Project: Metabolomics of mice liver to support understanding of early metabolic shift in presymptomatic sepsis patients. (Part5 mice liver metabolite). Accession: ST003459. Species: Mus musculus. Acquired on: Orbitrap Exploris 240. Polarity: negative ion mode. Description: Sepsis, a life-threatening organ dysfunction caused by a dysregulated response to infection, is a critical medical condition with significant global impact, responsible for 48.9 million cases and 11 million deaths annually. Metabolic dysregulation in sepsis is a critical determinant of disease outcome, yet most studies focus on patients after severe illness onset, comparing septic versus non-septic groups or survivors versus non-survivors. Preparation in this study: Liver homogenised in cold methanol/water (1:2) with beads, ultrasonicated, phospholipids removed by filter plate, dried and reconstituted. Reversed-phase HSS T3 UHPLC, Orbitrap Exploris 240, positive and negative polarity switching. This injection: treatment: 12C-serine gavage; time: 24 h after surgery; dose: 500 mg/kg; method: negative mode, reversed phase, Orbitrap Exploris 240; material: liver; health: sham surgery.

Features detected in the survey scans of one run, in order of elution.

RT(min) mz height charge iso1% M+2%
5.09 247.963 5.4e4 - - -
5.09 747.068 4.9e4 - - -
5.09 220.065 4.5e4 - - -
5.11 345.178 4.7e4 - - -
5.12 322.003 1.1e5 - - -
5.12 311.974 1.1e5 - - -
5.12 324.168 9.5e4 - - -
5.12 329.183 8.7e4 - - -
5.12 237.934 5.2e4 - - -
5.12 227.905 4.1e4 - - -
5.13 327.987 2.3e5 - - -
5.13 506.274 1.7e5 - - -
5.13 330.167 1.5e5 - - -
5.13 432.124 1.3e5 - - -
5.13 338.015 1.3e5 - - -
5.13 291.021 5.3e4 - - -
5.14 361.155 9.2e4 - - -
5.15 278.115 2.0e5 - - -
5.15 294.110 1.4e5 - - -
5.15 536.113 1.1e5 1 32 -
5.15 237.088 7.3e4 - - -
5.16 316.151 1.0e5 - - -
5.16 226.900 4.4e4 - - -
5.16 456.283 4.1e4 - - -
5.17 163.847 1.1e5 - - -
5.17 129.867 8.3e4 - - -
5.17 228.846 5.5e4 - - -
5.17 123.878 5.3e4 - - -
5.17 656.715 4.9e4 1 35 -
5.17 252.916 4.5e4 - - -
5.19 251.104 3.3e5 - - -
5.19 138.056 2.1e5 - - -
5.19 316.940 8.1e4 - - -
5.19 306.911 7.9e4 - - -
5.19 326.969 6.7e4 - - -
5.20 134.865 3.0e5 - - -
5.20 136.863 1.2e5 - - -
5.20 485.285 1.0e5 - - -
5.20 494.790 6.9e4 1 26 -
5.20 293.885 5.9e4 - - -
5.20 233.861 4.5e4 - - -
5.21 205.840 2.9e5 - - -
5.21 207.837 2.8e5 - - -
5.21 229.874 2.6e5 - - -
5.21 155.874 2.2e5 - - -
5.21 533.204 1.6e5 - - -
5.21 157.872 1.6e5 - - -
5.21 307.856 1.4e5 - - -
5.21 161.850 1.3e5 - - -
5.21 167.928 1.0e5 - - -
5.21 197.808 9.9e4 - - -
5.21 357.225 9.5e4 - - -
5.21 209.834 9.2e4 - - -
5.21 238.875 8.2e4 - - -
5.21 223.902 7.3e4 - - -
5.21 201.889 6.3e4 - - -
5.21 153.913 6.1e4 - - -
5.21 482.790 6.0e4 1 22 67
5.21 303.913 5.8e4 - - -
5.21 189.870 4.9e4 - - -
5.21 328.828 4.9e4 - - -
5.21 165.844 4.7e4 - - -
5.22 197.902 2.1e5 - - -
5.22 231.871 9.7e4 - - -
5.22 511.793 8.5e4 - - -
5.22 148.879 7.2e4 - - -
5.22 133.907 6.0e4 - - -
5.22 275.880 5.6e4 - - -
5.23 308.125 2.5e5 - - -
5.23 329.219 5.2e4 - - -
5.24 102.949 3.0e5 - - -
5.24 313.971 2.3e5 - - -
5.24 287.034 1.4e5 - - -
5.24 286.026 1.2e5 - - -
5.24 182.897 8.9e4 - - -
5.24 275.997 8.5e4 - - -
5.24 149.887 7.0e4 - - -
5.24 371.071 6.8e4 - - -
5.24 289.034 6.2e4 - - -
5.24 277.005 6.0e4 - - -
5.24 432.964 5.8e4 - - -
5.24 91.912 4.8e4 - - -
5.24 263.071 4.7e4 - - -
5.24 162.893 4.5e4 - - -
5.24 400.018 4.4e4 - - -
5.25 248.904 6.8e4 - - -
5.27 281.114 1.3e5 - - -
5.27 123.902 1.2e5 - - -
5.27 430.194 9.5e4 - - -
5.27 219.863 9.3e4 - - -
5.27 195.811 8.1e4 - - -
5.27 199.899 7.6e4 - - -
5.27 187.873 6.4e4 - - -
5.28 538.165 1.0e5 - - -
5.29 865.423 3.2e5 2 92 -
5.29 460.205 5.2e4 - - -
5.30 321.985 3.0e5 - - -
5.30 359.958 2.8e5 - - -
5.30 332.014 2.1e5 - - -
5.30 375.968 1.9e5 - - -
